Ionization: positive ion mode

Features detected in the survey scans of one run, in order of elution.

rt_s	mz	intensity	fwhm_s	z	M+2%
1028	754.653	3.7e1	13	-	-
1028	523.463	3.4e1	5	-	-
1028	859.522	3.2e1	6	-	-
1029	635.574	7.3e1	12	-	-
1029	609.561	7.3e1	11	-	-
1029	736.650	4.8e1	9	-	-
1029	535.457	3.9e1	6	-	-
1029	517.402	2.4e1	6	-	-
1029	537.864	2.0e1	5	-	-
1029	658.559	6.8e1	11	-	-
1029	565.504	6.2e1	17	-	-
1029	720.646	5.6e1	4	-	-
1029	574.482	5.4e1	9	-	-
1029	601.492	5.0e1	10	-	-
1029	657.552	4.1e1	10	-	-
1029	547.461	3.5e1	5	-	-
1029	585.460	3.2e1	10	-	-
1029	487.319	2.8e1	3	-	-
1029	427.269	2.3e1	5	-	-
1029	555.408	1.8e1	6	-	-
1029	414.240	1.4e1	7	-	-
1030	540.511	7.4e1	10	-	-
1030	623.578	6.9e1	5	-	-
1030	642.539	5.9e1	7	-	-
1030	631.543	5.4e1	10	-	-
1030	549.473	5.1e1	13	-	-
1030	510.474	4.4e1	4	-	-
1030	558.459	3.3e1	15	-	-
1030	748.678	3.2e1	3	-	-
1030	186.145	2.4e1	4	-	-
1030	595.549	6.4e1	15	-	-
1030	645.543	6.0e1	6	-	-
1030	628.516	5.7e1	5	-	-
1030	512.476	4.2e1	9	-	-
1030	469.895	3.8e1	6	-	-
1030	496.443	3.5e1	4	-	-
1030	555.512	3.5e1	8	-	-
1030	691.641	3.1e1	5	-	-
1030	422.298	2.9e1	4	-	-
1030	719.663	2.6e1	7	-	-
1031	694.619	7.4e1	5	-	-
1031	644.547	7.2e1	6	-	-
1031	708.678	3.4e1	5	-	-
1031	571.442	2.8e1	4	-	-
1031	557.419	2.5e1	3	-	-
1031	528.503	2.4e1	7	-	-
1031	495.429	2.1e1	7	-	-
1031	718.635	6.3e1	6	-	-
1031	600.494	5.1e1	14	-	-
1031	526.487	5.1e1	3	-	-
1031	587.481	4.3e1	17	-	-
1031	549.465	4.1e1	6	-	-
1031	641.526	3.4e1	4	-	-
1031	465.371	1.8e1	4	-	-
1032	591.516	6.6e1	19	-	-
1032	652.609	6.5e1	6	-	-
1032	615.500	5.2e1	4	-	-
1032	653.607	4.5e1	6	-	-
1032	711.603	3.6e1	6	-	-
1032	683.562	3.5e1	3	-	-
1032	703.629	3.3e1	5	-	-
1032	496.458	3.2e1	9	-	-
1033	546.463	3.8e1	7	-	-
1033	507.431	1.8e1	5	-	-
1033	540.503	6.1e1	5	-	-
1033	707.610	4.7e1	8	-	-
1033	698.599	4.6e1	11	-	-
1033	523.462	3.5e1	3	-	-
1033	527.498	2.2e1	9	-	-
1033	486.456	1.1e1	4	-	-
1034	538.496	6.9e1	6	-	-
1034	536.476	6.8e1	5	-	-
1034	551.491	4.3e1	9	-	-
1034	689.610	3.9e1	6	-	-
1034	669.555	3.5e1	5	-	-
1034	640.510	3.1e1	5	-	-
1034	634.828	3.1e1	5	-	-
1034	146.984	2.9e1	12	-	-
1034	530.421	2.4e1	4	-	-
1034	653.510	2.4e1	3	-	-
1034	619.384	2.3e1	11	-	-
1034	511.461	2.2e1	6	-	-
1034	514.501	2.0e1	4	-	-
1034	576.500	7.4e1	7	-	-
1034	672.571	6.8e1	5	-	-
1034	567.513	5.1e1	5	-	-
1034	682.583	5.1e1	3	-	-
1034	339.329	3.5e1	6	-	-
1034	182.184	3.0e1	4	-	-
1034	545.437	2.6e1	9	-	-
1034	521.438	2.5e1	6	-	-
1034	507.420	2.2e1	3	-	-
1034	509.438	2.1e1	6	-	-
1034	136.021	1.3e1	6	-	-
1035	554.525	7.2e1	10	-	-
1035	548.471	6.4e1	11	-	-
1035	617.522	5.3e1	4	-	-
1035	643.522	4.7e1	6	-	-
1035	535.447	3.5e1	4	-	-
1035	573.460	3.4e1	4	-	-
